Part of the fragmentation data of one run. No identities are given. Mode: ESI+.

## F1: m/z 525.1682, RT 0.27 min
91.0381 : 30.6
145.0491 : 31.5
174.0452 : 34.2
183.0504 : 100.0
192.0569 : 24.5
245.0514 : 41.5
255.0702 : 30.6
263.0648 : 40.2
264.0750 : 41.9
305.0739 : 77.0
345.1007 : 33.1
347.0843 : 33.5
354.1107 : 29.0
365.0966 : 53.5

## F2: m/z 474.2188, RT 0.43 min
85.0285 : 4.9
86.0964 : 43.7
87.1023 : 4.1
91.0388 : 4.2
127.0402 : 6.8
132.1023 : 100.0
133.1061 : 6.7
145.0496 : 11.3
163.0608 : 5.3

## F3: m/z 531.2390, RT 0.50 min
105.0659 : 13.2
126.0931 : 6.8
143.1171 : 13.0
146.0299 : 5.8
170.0839 : 16.6
171.1130 : 17.9
172.0979 : 100.0
173.1004 : 7.1
189.1237 : 97.9
191.1244 : 6.4
200.0455 : 15.4
263.0617 : 6.0
272.0652 : 9.7
279.0378 : 7.2

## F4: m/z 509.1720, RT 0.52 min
91.0401 : 4.9
116.0577 : 4.5
124.0510 : 5.7
127.0397 : 10.8
129.1031 : 6.3
138.0554 : 5.5
145.0478 : 25.9
147.0645 : 6.6
163.0588 : 24.9
167.0567 : 100.0
168.0582 : 15.7
279.0388 : 4.4
325.1095 : 8.3
365.1047 : 11.7

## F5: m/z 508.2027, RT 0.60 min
103.0538 : 4.5
120.0811 : 100.0
121.0854 : 11.3
131.0492 : 8.3
145.0482 : 4.4
149.0596 : 8.9
166.0866 : 87.6
167.0893 : 10.9

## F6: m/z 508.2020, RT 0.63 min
97.0296 : 5.3
104.0593 : 6.1
110.0744 : 5.6
120.0810 : 86.8
121.0853 : 12.1
127.0376 : 6.9
130.1045 : 5.0
131.0490 : 6.2
145.0486 : 8.3
166.0871 : 100.0
167.0902 : 7.3
279.0383 : 5.7
321.0465 : 7.2
365.1021 : 8.9

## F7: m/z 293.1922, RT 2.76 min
82.0762 : 6.8
84.0815 : 13.4
99.0435 : 14.7
101.0236 : 20.3
102.0909 : 84.4
108.0846 : 8.1
123.1164 : 73.7
124.1205 : 7.6
145.0504 : 91.7
146.0553 : 11.2
162.0759 : 6.7
202.1080 : 100.0
203.1118 : 22.2
228.1228 : 12.5

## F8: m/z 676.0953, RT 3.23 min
102.0561 : 43.6
129.0671 : 60.2
129.1027 : 84.5
173.1281 : 77.3
199.0685 : 63.5
217.0835 : 97.9
239.1515 : 44.6
258.1433 : 59.8
288.1595 : 40.9
328.1208 : 51.7
346.1258 : 40.2
358.1931 : 38.8
500.2775 : 49.7
629.3265 : 100.0

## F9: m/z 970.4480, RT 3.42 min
104.0536 : 32.4
133.0611 : 100.0
172.0717 : 31.1
183.1495 : 77.2
199.0708 : 46.7
211.1450 : 36.4
242.1505 : 41.8
303.1114 : 52.4
340.1852 : 38.7
401.1694 : 35.4
435.1661 : 33.8
566.2086 : 32.2
825.4250 : 42.7
912.4471 : 33.4

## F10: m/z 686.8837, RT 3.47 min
110.0710 : 28.4
119.0814 : 83.8
183.1499 : 80.1
195.0769 : 50.9
202.1191 : 18.1
205.1185 : 22.1
211.1460 : 60.8
230.1141 : 100.0
252.1090 : 52.2
282.1819 : 46.5
365.2065 : 43.5
415.2545 : 20.5
448.2307 : 33.4
519.2708 : 18.2

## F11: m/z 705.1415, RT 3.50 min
102.0556 : 8.6
129.1017 : 9.0
182.0813 : 7.8
199.1081 : 8.5
209.0910 : 7.3
226.1211 : 7.1
229.1558 : 100.0
230.1591 : 13.6
296.1179 : 7.0
314.1407 : 6.0
431.2976 : 6.8
431.7937 : 11.1
541.3356 : 6.5
687.3690 : 6.1

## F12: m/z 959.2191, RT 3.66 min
86.0963 : 4.4
171.1121 : 4.2
183.1486 : 28.2
184.1498 : 6.6
189.1227 : 11.4
211.1443 : 21.6
212.1483 : 5.3
272.1722 : 4.1
286.1765 : 100.0
287.1808 : 20.4
385.2455 : 9.3
858.4006 : 6.1
858.9167 : 4.6
859.4012 : 4.4

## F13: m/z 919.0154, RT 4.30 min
183.1496 : 100.0
197.1286 : 49.1
205.1192 : 45.7
211.1479 : 49.1
230.1138 : 47.5
252.1094 : 49.6
280.1657 : 51.5
298.1791 : 65.1
313.1898 : 58.0
448.2280 : 68.8
470.2705 : 45.1
519.2625 : 58.0
572.8264 : 44.9
730.4144 : 46.7

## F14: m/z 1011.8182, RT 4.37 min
169.0968 : 49.3
169.1331 : 42.5
197.1263 : 44.4
226.1190 : 100.0
268.1673 : 74.2
318.1817 : 44.6
340.1617 : 54.1
367.2344 : 46.4
410.2401 : 43.3
453.2411 : 51.4
480.3175 : 32.7
566.3256 : 36.8
770.4180 : 46.5
883.5038 : 37.0

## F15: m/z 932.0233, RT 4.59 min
110.0715 : 53.7
115.0876 : 31.9
120.0790 : 40.7
136.0766 : 36.5
183.1478 : 98.7
211.1462 : 55.0
217.1355 : 35.7
226.1181 : 100.0
227.1206 : 33.5
245.1276 : 42.8
286.1413 : 33.0
326.2094 : 33.7
770.4752 : 28.1
925.5038 : 30.6

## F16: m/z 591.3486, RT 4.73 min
117.0696 : 4.8
191.0875 : 4.2
233.1335 : 18.6
234.1361 : 5.6
278.1905 : 100.0
279.1940 : 28.6
280.1967 : 4.2

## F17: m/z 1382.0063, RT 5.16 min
244.1631 : 94.7
268.1656 : 68.1
367.2340 : 45.9
410.2389 : 100.0
453.2440 : 46.6
473.2361 : 52.7
480.3163 : 41.6
566.3289 : 59.2
567.3314 : 48.7
578.2986 : 58.8
889.5527 : 49.5
1143.6168 : 39.8
1363.7308 : 94.3
1364.7263 : 52.4

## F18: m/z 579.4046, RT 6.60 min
155.0085 : 3.4
158.0685 : 3.6
164.9844 : 3.6
241.0747 : 3.7
257.2095 : 5.0
291.1277 : 3.9
303.1879 : 3.9
307.1872 : 3.7
322.2062 : 3.3
347.1496 : 4.4
357.2452 : 4.7
397.2355 : 12.6
398.2391 : 3.5
579.4041 : 100.0

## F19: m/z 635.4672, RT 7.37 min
95.0849 : 1.7
211.2058 : 3.3
241.0238 : 2.2
285.2422 : 4.3
286.2441 : 2.2
319.1615 : 2.1
351.2323 : 5.7
375.1808 : 3.1
407.2617 : 1.7
424.2673 : 1.7
425.2672 : 5.1
426.2691 : 2.1
451.2181 : 2.2
635.4668 : 100.0

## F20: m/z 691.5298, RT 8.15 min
92.9631 : 3.9
158.9703 : 7.7
239.2360 : 8.3
243.0263 : 4.0
335.2597 : 4.4
353.2635 : 4.6
363.2876 : 5.2
379.2628 : 4.6
405.2233 : 6.5
407.2115 : 5.7
435.2911 : 4.5
453.3004 : 5.0
479.2551 : 5.3
691.5266 : 100.0

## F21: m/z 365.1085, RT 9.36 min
107.0888 : 12.1
126.9756 : 9.0
158.9653 : 16.6
172.0986 : 8.7
184.8903 : 9.4
187.1528 : 9.7
207.1760 : 8.8
277.2519 : 8.4
309.1224 : 8.5
319.2195 : 9.1
327.1965 : 9.0
346.2277 : 8.7
347.1086 : 13.5
365.1103 : 100.0

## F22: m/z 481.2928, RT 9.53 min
80.9509 : 13.6
88.9836 : 11.2
90.9786 : 12.2
95.0834 : 10.4
121.1080 : 12.4
133.1057 : 10.4
141.0578 : 11.3
253.1438 : 13.5
259.0895 : 12.2
349.1863 : 19.3
366.1996 : 10.6
422.0324 : 10.8
440.3253 : 11.0
481.2935 : 100.0

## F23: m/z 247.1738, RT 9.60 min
83.0592 : 11.5
107.0619 : 12.6
108.0676 : 10.2
124.0906 : 100.0
125.0910 : 11.0
129.0737 : 9.5
133.0515 : 14.6
146.1081 : 9.5
147.0925 : 9.5
147.1214 : 9.5
148.0905 : 46.4
149.0937 : 16.3
165.1169 : 12.1
232.1526 : 11.2

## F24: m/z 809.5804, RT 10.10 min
87.0445 : 100.0
99.0828 : 17.7
115.0776 : 18.6
117.0911 : 24.2
145.0804 : 15.7
175.1356 : 16.6
203.1298 : 50.1
233.1755 : 16.6
260.9404 : 13.7
261.1707 : 30.2
291.2149 : 20.0
349.2547 : 18.4
435.3258 : 15.1
807.5663 : 15.3

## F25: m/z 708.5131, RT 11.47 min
291.2392 : 6.3
439.2062 : 18.0
440.2084 : 9.5
495.2676 : 50.6
496.2712 : 15.6
551.3291 : 62.9
552.3340 : 33.3
553.3467 : 9.7
607.3893 : 100.0
608.3933 : 45.7
609.3904 : 8.9
663.4570 : 30.2
664.4549 : 24.8
665.4587 : 10.2

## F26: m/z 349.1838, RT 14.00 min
148.0027 : 6.2
148.9341 : 6.5
151.0350 : 5.5
164.1252 : 5.4
189.9294 : 5.4
194.0991 : 5.4
212.0780 : 5.6
218.1096 : 5.4
252.9522 : 6.4
266.1939 : 5.9
272.2408 : 6.5
291.1584 : 8.4
347.1689 : 10.8
349.1826 : 100.0

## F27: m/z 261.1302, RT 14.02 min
121.0626 : 29.5
122.0592 : 19.8
123.0434 : 32.3
133.0652 : 27.2
147.0803 : 26.0
161.0945 : 91.6
164.1078 : 19.3
179.1031 : 22.3
189.0946 : 40.6
190.0956 : 18.9
204.1019 : 18.6
206.1197 : 32.6
220.1661 : 18.9
261.1285 : 100.0

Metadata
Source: Homo sapiens
Instrument: maXis
Study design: Untargeted LC-MS metabolomics of human breast milk samples to detect maternal drugs and dietary compounds in milk. The runs are milk samples from mothers plus blanks; there is no experimental group design.
Sample: method: RPLC positive mode, maXis impact HD; material: breast milk
Dataset: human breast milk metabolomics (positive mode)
